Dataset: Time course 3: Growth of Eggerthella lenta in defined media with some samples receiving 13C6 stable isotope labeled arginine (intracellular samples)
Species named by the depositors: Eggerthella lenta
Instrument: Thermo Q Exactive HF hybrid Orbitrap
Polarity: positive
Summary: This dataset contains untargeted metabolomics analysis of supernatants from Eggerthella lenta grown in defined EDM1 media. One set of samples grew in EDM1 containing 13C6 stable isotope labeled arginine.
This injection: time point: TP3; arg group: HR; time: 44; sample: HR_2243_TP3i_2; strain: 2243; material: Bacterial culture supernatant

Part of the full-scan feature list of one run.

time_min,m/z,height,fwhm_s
8.77,364.2354,2.9e5,5
8.77,356.2160,2.9e5,4
8.77,114.0744,2.3e5,4
8.77,365.2438,2.0e5,5
8.77,102.0928,1.6e5,3
8.77,90.8083,1.2e5,5
8.77,73.0761,9.4e4,74
8.77,118.0688,9.4e4,6
8.77,170.0275,9.1e4,14
8.77,90.8100,9.0e4,4
8.77,137.1109,9.0e4,2
8.77,232.1137,8.2e4,8
8.77,76.0308,7.6e4,5
8.77,133.0974,7.3e4,5
8.77,178.1036,6.9e4,3
8.77,219.0481,6.7e4,19
8.77,76.0945,4.9e4,5
8.77,90.5576,4.3e4,4
8.78,166.0938,7.2e5,4
8.78,163.0901,7.1e5,5
8.78,115.0868,7.1e5,32
8.78,147.0862,4.0e5,4
8.78,70.0653,3.3e5,24
8.78,103.0769,1.1e5,4
8.78,163.1097,1.0e5,4
8.78,134.1111,1.0e5,4
8.78,148.0702,8.9e4,4
8.78,185.1143,8.4e4,4
8.78,136.0984,8.3e4,4
8.78,101.0613,6.7e4,3
8.78,136.1225,6.7e4,3
8.79,181.4352,2.5e5,5
8.79,182.8150,2.5e5,5
8.79,214.9717,1.7e5,10
8.79,213.2128,1.6e5,14
8.79,119.1001,1.4e5,6
8.79,118.0681,1.3e5,5
8.79,89.0895,1.2e5,2
8.79,598.2740,9.8e4,7
8.79,164.5017,9.2e4,4
8.79,214.1340,5.6e4,3
8.79,136.0217,5.2e4,46
8.79,112.0758,5.2e4,8
8.80,214.1480,3.4e5,15
8.80,86.0601,1.5e5,31
8.80,172.1526,7.2e4,4
8.81,215.1039,1.1e5,3
8.81,597.2696,8.3e4,7
8.81,173.1651,6.3e4,3
8.81,238.1242,4.3e4,3
8.81,619.2520,4.3e4,3
8.83,121.0875,5.0e5,3
8.83,384.2178,4.8e5,5
8.83,214.0602,1.3e5,13
8.83,196.1536,7.9e4,14
8.84,208.1563,1.9e5,3
8.84,199.0885,1.9e5,7
8.84,219.0761,1.5e5,5
8.84,379.2012,1.5e5,9
8.84,215.1040,1.2e5,14
8.84,205.1020,9.3e4,4
8.84,228.1052,8.3e4,91
8.84,380.2040,7.1e4,3
8.84,383.2145,7.0e4,5
8.84,131.1293,7.0e4,3
8.84,222.0774,6.8e4,6
8.84,253.1740,6.5e4,6
8.84,407.2033,6.0e4,4
8.84,136.1459,5.8e4,2
8.84,147.0766,5.8e4,8
8.85,198.0850,3.1e5,7
8.85,214.1442,2.7e5,4
8.85,214.2042,6.5e4,27
8.85,439.1407,4.9e4,5
8.85,175.1192,4.8e4,9
8.85,209.0923,4.6e4,6
8.85,152.0707,4.5e4,3
8.86,277.0695,1.3e5,7
8.88,546.2220,3.3e5,5
8.88,343.1240,2.3e5,4
8.88,707.2228,1.5e5,3
8.88,381.0799,1.3e5,3
8.88,325.1134,1.3e5,4
8.88,524.2397,9.7e4,4
8.88,545.2184,4.9e4,5
8.88,198.1744,4.5e4,7
8.89,360.1503,2.1e5,4
8.89,125.0711,1.0e5,143
8.89,163.0604,9.2e4,3
8.89,388.1820,7.1e4,2
8.89,85.0285,4.9e4,4
8.89,145.0497,4.4e4,4
8.89,97.0285,4.4e4,3
8.90,214.1259,6.5e4,13
8.91,210.1743,3.8e5,3
8.91,203.1504,2.8e5,3
8.91,215.1048,1.2e5,16
8.91,158.0348,4.9e4,9
8.91,237.1794,4.4e4,3
8.91,148.0800,4.4e4,7
